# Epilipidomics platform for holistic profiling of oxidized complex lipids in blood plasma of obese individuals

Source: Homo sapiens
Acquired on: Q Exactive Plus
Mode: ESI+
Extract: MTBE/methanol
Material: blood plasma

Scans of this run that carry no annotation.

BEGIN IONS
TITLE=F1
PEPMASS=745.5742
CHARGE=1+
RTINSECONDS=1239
184.0732 100
86.0970 26
124.9999 17
185.0766 7
60.0817 6
95.0858 2
104.1074 2
69.0708 2
227.7841 1
109.1008 1
END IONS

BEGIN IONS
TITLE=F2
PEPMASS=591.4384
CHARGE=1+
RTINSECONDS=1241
71.0863 100
57.0709 67
55.0551 51
95.0854 48
53.9869 41
END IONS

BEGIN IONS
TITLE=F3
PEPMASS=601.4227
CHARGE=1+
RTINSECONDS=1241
57.0708 100
95.0860 66
85.1018 62
310.3666 55
582.6163 52
181.9389 51
254.9330 49
122.9965 47
END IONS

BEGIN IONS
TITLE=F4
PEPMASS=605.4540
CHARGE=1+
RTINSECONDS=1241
57.0707 100
69.0705 65
583.3803 49
83.0861 47
112.0421 42
163.9277 39
END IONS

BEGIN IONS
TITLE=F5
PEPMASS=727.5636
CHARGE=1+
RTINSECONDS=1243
118.0496 100
629.4304 92
716.4087 90
104.1075 90
462.4770 84
80.8951 82
416.0828 80
109.9416 78
367.0145 72
103.9190 68
END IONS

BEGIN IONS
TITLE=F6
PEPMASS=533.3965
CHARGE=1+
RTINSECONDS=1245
55.0186 100
89.0601 72
143.0161 63
263.1636 63
57.0709 54
255.7639 39
107.0489 36
END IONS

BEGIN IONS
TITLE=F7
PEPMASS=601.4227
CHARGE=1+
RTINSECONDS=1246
71.3250 100
57.0708 12
97.7087 10
62.1849 6
106.7194 6
496.6556 6
77.7963 6
111.3565 6
82.1232 5
108.1145 5
END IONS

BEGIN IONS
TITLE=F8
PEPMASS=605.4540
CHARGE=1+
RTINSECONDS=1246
57.0707 100
237.1109 68
109.1017 58
81.0710 58
69.0705 50
569.2590 49
560.8658 47
82.1154 43
188.0001 43
153.0654 41
END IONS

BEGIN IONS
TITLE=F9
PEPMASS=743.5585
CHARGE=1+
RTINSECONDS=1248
375.2134 100
357.2018 16
743.5518 16
95.0861 10
57.0708 9
227.7934 9
353.1398 6
184.0726 5
81.0707 5
109.1008 4
END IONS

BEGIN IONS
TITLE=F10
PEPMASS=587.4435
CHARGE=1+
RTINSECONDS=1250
381.2020 100
255.0867 93
219.0553 93
105.8461 91
52.9789 91
105.0390 91
93.0550 91
67.0550 89
158.9955 88
END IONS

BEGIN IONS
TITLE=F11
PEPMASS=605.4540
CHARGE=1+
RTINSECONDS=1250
69.0706 100
57.0706 90
81.0705 68
485.8183 63
85.1019 62
71.0863 60
446.8374 59
477.3585 58
252.9456 58
61.0414 54
END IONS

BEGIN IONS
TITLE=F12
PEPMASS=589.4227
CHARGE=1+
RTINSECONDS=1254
193.0139 100
319.1521 88
95.0860 52
490.3045 45
81.0704 44
67.0628 43
221.1150 43
109.1017 41
END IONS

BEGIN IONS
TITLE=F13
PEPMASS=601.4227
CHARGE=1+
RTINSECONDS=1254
81.0704 100
69.0706 91
67.0551 90
95.0861 84
57.0706 79
83.0861 65
89.0604 54
55.0550 46
121.1013 44
516.4844 42
END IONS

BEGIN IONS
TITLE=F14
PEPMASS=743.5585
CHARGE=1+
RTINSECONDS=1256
375.2138 100
743.5586 17
357.2033 14
95.0859 8
69.0706 7
227.8123 7
374.1986 5
109.1012 5
81.0705 4
71.0863 4
END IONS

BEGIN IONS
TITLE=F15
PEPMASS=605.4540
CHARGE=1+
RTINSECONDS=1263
517.4660 100
57.0709 78
69.0705 66
95.0859 56
109.1014 52
90.9525 52
114.0071 52
66.0527 47
256.9705 44
END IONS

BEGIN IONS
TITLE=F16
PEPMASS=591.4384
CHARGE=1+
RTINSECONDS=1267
71.3292 100
97.7026 13
97.7085 12
81.0707 9
95.0858 8
200.5978 6
227.4883 5
147.3678 5
158.1974 5
121.7312 5
END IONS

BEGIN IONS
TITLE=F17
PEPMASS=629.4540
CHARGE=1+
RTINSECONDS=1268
521.6975 100
326.9219 80
80.9422 80
193.1164 80
110.9776 78
603.6287 75
101.9991 66
127.8605 65
END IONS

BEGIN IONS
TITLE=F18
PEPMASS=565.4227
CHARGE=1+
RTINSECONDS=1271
195.0989 100
310.3099 99
95.0862 70
240.8006 69
468.8682 66
END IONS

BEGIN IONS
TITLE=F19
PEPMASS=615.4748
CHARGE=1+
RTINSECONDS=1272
105.0009 100
89.0604 81
399.7686 51
476.2444 48
57.0708 47
67.0875 45
100.8947 44
402.4092 44
132.9631 40
END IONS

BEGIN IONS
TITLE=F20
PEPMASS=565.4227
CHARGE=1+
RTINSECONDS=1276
237.9054 100
243.1702 87
379.3929 84
400.9886 82
94.8824 81
401.1187 80
71.0991 79
END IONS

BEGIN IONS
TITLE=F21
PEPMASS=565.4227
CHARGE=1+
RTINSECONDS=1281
57.0707 100
371.3766 74
194.0161 67
89.0602 66
222.8917 59
71.0862 58
301.0513 56
162.1554 52
END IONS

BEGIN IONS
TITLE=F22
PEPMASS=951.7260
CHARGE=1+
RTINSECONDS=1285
95.0858 100
367.0055 80
460.8245 71
255.2318 70
93.0706 70
539.5167 65
382.7374 56
219.8539 54
END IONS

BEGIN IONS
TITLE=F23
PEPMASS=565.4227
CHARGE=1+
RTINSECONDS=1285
282.2788 100
310.3102 92
309.3267 16
281.2944 14
299.3052 5
327.3377 4
57.0707 3
67.0550 2
71.0863 2
184.1504 2
END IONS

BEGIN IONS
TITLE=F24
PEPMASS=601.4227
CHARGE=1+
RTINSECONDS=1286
95.0860 100
233.1140 84
67.0552 75
81.0705 69
488.6813 53
109.1013 52
107.0853 51
555.6719 50
380.0205 49
492.0205 47
END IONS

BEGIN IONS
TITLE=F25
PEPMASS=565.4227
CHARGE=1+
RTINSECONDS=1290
282.2788 100
310.3101 99
281.2946 15
309.3256 14
299.3068 5
327.3348 4
57.0707 3
71.0863 2
61.0769 2
282.3031 2
END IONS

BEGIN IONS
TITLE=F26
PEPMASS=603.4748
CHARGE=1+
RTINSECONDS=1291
69.0705 100
95.0860 98
67.0548 88
81.0703 86
83.0858 65
57.0707 61
165.8539 52
269.2787 51
202.8525 51
55.0553 48
END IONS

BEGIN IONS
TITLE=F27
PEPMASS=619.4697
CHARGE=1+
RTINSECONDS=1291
95.0858 100
57.0706 69
184.8195 50
198.7676 49
60.0058 46
120.9907 44
END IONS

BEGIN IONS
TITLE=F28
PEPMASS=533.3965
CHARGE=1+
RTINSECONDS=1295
107.0495 100
108.0529 47
149.0597 30
57.0708 20
150.0628 20
163.1115 10
71.0863 10
164.1151 7
109.0547 6
58.0742 4
END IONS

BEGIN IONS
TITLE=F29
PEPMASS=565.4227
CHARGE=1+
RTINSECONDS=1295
282.2788 100
310.3103 85
281.2957 17
309.3267 11
299.3057 5
282.2474 4
95.0863 3
327.3376 3
76.9161 2
71.0862 2
END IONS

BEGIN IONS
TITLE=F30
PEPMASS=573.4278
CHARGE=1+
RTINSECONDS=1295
80.9482 100
405.9875 94
112.1432 89
247.8732 86
526.2681 84
END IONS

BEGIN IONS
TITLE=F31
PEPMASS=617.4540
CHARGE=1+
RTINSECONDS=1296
86.0970 100
86.9093 16
87.1004 8
302.8741 8
542.6849 8
265.9650 7
58.0372 7
57.9291 6
END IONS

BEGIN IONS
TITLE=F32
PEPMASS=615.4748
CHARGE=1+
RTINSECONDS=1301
335.1527 100
84.9118 55
353.1631 38
57.0708 18
95.0858 11
327.2554 11
307.3239 11
258.9072 10
175.9306 10
181.9353 10
END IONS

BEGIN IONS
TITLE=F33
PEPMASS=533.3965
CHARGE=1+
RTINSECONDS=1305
107.0495 100
108.0528 45
149.0596 27
150.0632 17
57.0708 15
163.1119 9
164.1145 9
109.0551 7
71.0863 7
151.0658 5
END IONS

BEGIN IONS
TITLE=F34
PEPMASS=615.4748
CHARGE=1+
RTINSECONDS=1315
84.9119 100
89.0599 59
95.0861 42
594.0378 39
140.0880 38
276.2732 37
136.9632 35
137.0608 33
END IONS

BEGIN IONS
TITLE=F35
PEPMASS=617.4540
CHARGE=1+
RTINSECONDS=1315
86.0970 100
190.1382 23
156.1678 21
369.3592 20
265.8055 20
162.1200 19
END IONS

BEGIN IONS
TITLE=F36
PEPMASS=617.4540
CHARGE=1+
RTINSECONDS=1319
86.0970 100
313.2730 92
71.0862 78
57.0706 65
95.0858 63
339.2888 60
67.0551 60
81.0705 56
97.1015 54
109.1015 45
END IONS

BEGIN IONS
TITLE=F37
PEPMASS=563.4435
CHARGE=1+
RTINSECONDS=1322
57.0708 100
107.0493 71
209.1165 59
69.0706 48
149.0596 46
67.0551 41
53.0318 41
313.0845 38
265.9661 38
170.9553 36
END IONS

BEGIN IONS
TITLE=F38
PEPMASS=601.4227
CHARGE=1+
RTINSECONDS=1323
71.3258 100
97.7035 17
97.7100 10
253.3799 7
138.5274 6
194.9952 6
229.1273 6
132.5466 5
224.0333 5
END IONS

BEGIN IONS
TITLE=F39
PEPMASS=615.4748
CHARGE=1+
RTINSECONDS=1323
57.0707 100
89.0602 71
84.9120 66
95.0859 58
81.0704 39
71.0861 37
352.1635 35
432.4608 35
269.0104 34
109.0112 30
END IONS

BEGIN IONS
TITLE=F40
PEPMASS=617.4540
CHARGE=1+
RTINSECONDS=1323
339.2885 100
313.2726 100
95.0860 98
81.0705 90
69.0708 85
86.0969 68
57.0708 64
109.1013 56
85.1016 55
71.0863 52
END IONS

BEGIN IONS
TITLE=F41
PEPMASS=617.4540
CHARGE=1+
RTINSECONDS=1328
86.0970 100
69.0707 45
81.0704 38
514.9489 28
END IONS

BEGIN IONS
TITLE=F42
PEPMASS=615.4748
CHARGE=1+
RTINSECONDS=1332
89.0600 100
133.0856 89
84.9120 78
319.3190 75
173.8593 75
242.0564 73
525.1010 73
401.9421 70
169.0218 66
END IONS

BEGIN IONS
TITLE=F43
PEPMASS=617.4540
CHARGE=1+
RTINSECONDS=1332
86.0969 100
237.9435 36
69.0707 31
89.0606 28
448.2607 28
284.1803 27
98.1060 26
84.9804 26
216.7836 25
84.9858 23
END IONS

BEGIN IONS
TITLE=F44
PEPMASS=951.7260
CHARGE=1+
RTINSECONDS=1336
86.0971 100
227.1996 72
81.0703 64
756.7505 52
104.1077 49
390.8986 45
223.8963 42
143.8839 39
227.9120 38
158.8983 38
END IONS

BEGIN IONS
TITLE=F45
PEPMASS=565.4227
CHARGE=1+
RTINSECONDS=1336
282.2783 100
310.3107 80
57.0707 77
95.0860 77
81.0704 59
69.0707 42
97.1013 36
85.1013 33
247.0526 29
END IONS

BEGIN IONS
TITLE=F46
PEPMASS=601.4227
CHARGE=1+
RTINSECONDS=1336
89.0599 100
500.1151 62
234.8471 56
91.9003 55
END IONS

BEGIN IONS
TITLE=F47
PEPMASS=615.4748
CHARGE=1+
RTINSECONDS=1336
89.0600 100
84.9118 72
66.9423 49
85.1010 47
133.0851 46
57.0704 45
END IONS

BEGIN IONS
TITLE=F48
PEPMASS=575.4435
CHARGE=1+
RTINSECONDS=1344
57.0710 100
461.8598 92
95.0863 91
288.8609 87
369.3604 86
52.0716 85
476.4108 85
140.0195 82
78.0817 78
END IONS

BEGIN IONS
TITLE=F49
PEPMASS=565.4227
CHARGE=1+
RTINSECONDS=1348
282.2784 100
310.3099 97
95.0859 83
57.0707 83
71.0863 75
81.0706 59
503.0841 45
349.0421 41
67.0549 39
85.1015 37
END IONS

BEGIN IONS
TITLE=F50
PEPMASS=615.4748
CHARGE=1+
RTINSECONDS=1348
71.3100 100
97.7054 23
89.0599 11
57.0706 7
69.7835 6
85.6952 6
168.7672 5
59.4141 5
138.6249 5
69.1558 5
END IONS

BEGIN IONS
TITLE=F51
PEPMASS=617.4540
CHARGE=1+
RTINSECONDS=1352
86.0970 100
69.0707 54
104.1200 46
474.1599 41
412.6661 41
437.9913 41
138.0783 41
END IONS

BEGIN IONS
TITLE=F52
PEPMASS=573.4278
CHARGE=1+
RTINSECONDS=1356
71.3607 100
97.7066 22
71.3564 14
118.2313 7
85.5530 7
365.8830 7
161.3620 6
107.8188 6
141.4471 5
END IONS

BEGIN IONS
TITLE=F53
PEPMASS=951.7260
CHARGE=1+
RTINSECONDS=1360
95.0858 100
67.0551 62
69.0707 56
81.0703 56
649.3828 52
301.8776 49
265.2829 48
198.1707 44
770.7544 43
END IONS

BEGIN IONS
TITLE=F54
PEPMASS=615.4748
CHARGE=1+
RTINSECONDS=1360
89.0603 100
57.0708 40
119.0850 32
185.7877 32
58.9790 31
239.9062 31
239.7301 31
244.2163 30
81.9204 29
79.0672 29
END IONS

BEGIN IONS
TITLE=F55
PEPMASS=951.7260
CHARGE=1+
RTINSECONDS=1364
81.0704 100
471.6692 64
542.0106 59
766.3086 58
315.3284 57
878.3472 57
651.5138 56
149.8730 54
514.7705 54
659.1491 53
END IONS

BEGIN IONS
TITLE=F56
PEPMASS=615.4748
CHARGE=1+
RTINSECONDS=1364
89.0603 100
69.0705 48
345.0865 45
514.7260 43
344.0471 43
221.9526 37
342.0464 36
110.1456 34
END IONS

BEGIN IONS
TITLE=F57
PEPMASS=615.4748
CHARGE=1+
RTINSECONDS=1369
89.0603 100
95.0858 57
84.9125 47
611.0714 46
391.1322 42
127.0550 40
253.0564 39
156.1606 38
64.0573 38
81.0707 37
END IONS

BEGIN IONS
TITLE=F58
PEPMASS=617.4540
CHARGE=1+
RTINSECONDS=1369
251.2552 100
250.2530 100
95.0859 64
265.2719 53
109.1012 48
86.0971 47
244.0022 45
528.9833 42
262.7220 41
209.0676 41
END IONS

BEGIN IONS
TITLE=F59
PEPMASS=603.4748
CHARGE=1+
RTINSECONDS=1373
95.0859 100
69.0707 95
67.0552 81
81.0708 78
83.0863 73
93.0704 71
55.0552 59
121.1012 58
97.1016 53
135.1167 45
END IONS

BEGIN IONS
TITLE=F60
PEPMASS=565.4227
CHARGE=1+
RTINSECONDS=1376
310.3108 100
95.0854 86
57.0706 69
282.2782 65
97.1016 64
554.9656 52
358.2610 50
62.9588 36
END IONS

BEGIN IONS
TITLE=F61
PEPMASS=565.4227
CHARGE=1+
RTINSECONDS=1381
310.3097 100
109.1012 92
282.2788 87
71.0863 81
95.0861 67
57.0706 56
236.1053 54
81.0701 51
101.0594 49
428.8681 48
END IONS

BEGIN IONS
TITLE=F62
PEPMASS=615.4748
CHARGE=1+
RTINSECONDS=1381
89.0602 100
57.0707 46
598.3700 45
557.1427 43
348.7078 41
312.2422 37
77.0917 37
END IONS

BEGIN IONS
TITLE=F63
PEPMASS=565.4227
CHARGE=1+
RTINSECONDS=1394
57.0706 100
310.3097 92
282.2799 91
95.0861 75
85.1021 52
71.0864 46
402.4166 40
160.0463 38
69.0708 37
97.1020 37
END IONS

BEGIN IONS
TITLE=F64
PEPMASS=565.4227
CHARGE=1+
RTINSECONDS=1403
109.1016 100
57.0707 94
81.0703 93
310.3104 83
95.0860 71
71.0863 68
414.0461 64
67.0549 61
550.0908 54
51.9518 49
END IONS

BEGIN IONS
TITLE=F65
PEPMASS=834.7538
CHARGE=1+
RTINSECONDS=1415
184.0736 100
91.0578 90
95.0859 83
81.0704 82
69.0705 55
71.0859 52
167.0560 44
109.1016 40
93.0705 40
67.0552 37
END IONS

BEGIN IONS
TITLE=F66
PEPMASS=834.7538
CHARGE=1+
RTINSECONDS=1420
81.0704 100
95.0859 100
91.0581 96
67.0551 73
69.0707 68
301.0573 49
167.0559 49
422.2227 47
184.0737 45
71.0861 41
END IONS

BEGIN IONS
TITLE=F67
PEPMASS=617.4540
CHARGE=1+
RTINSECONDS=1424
247.1301 100
248.1327 44
249.1351 25
189.1711 24
617.4599 23
169.1859 21
50.9972 20
END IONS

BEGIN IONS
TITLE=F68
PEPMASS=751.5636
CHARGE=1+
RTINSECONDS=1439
86.0970 100
87.1000 11
393.8970 6
69.0707 6
END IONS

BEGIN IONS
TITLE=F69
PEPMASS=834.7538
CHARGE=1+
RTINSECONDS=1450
184.0735 100
69.0706 49
83.0861 48
91.0578 48
95.0862 47
584.8640 36
287.0087 35
485.6625 35
86.0971 34
603.0657 32
END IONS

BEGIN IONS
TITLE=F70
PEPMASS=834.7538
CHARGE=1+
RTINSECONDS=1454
184.0733 100
81.0704 73
167.0559 62
572.3582 50
91.0578 49
380.7082 44
83.0858 43
95.0860 41
133.0721 41
109.1345 39
END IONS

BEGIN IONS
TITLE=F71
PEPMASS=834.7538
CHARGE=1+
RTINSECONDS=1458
184.0731 100
91.0578 85
81.0705 45
69.0705 35
67.0550 34
483.9849 34
139.1472 33
END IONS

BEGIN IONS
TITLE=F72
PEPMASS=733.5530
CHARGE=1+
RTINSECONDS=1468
120.9955 100
102.9851 45
57.0707 16
71.0863 14
85.1018 8
55.0187 8
193.0164 7
73.0292 6
74.9905 5
121.9986 5
END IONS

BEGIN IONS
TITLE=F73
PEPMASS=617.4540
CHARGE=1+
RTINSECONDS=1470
71.2810 100
71.2855 23
97.7041 20
97.7097 9
137.6169 8
89.0602 8
299.5063 7
96.1440 7
58.8253 6
114.3616 6
END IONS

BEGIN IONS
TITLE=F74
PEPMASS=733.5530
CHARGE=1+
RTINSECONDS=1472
120.9955 100
102.9850 48
57.0707 14
71.0863 11
193.0165 9
227.8312 9
89.0607 8
70.8982 7
521.6155 6
113.0720 6
END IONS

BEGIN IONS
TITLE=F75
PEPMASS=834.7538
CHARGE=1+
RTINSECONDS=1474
91.0579 100
184.0729 93
81.0705 50
69.0707 44
300.0632 36
121.1011 36
401.1484 32
76.9929 32
76.1032 31
END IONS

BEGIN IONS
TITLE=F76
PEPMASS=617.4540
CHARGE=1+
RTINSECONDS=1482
71.2825 100
97.7083 16
71.2782 13
576.0869 7
106.4442 6
69.2739 6
170.4051 6
50.8934 6
94.6744 5
58.3625 5
END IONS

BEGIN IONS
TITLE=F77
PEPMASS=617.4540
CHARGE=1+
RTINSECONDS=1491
86.0967 100
81.0707 95
252.1920 87
52.8929 81
387.1206 78
466.0791 70
472.0036 69
END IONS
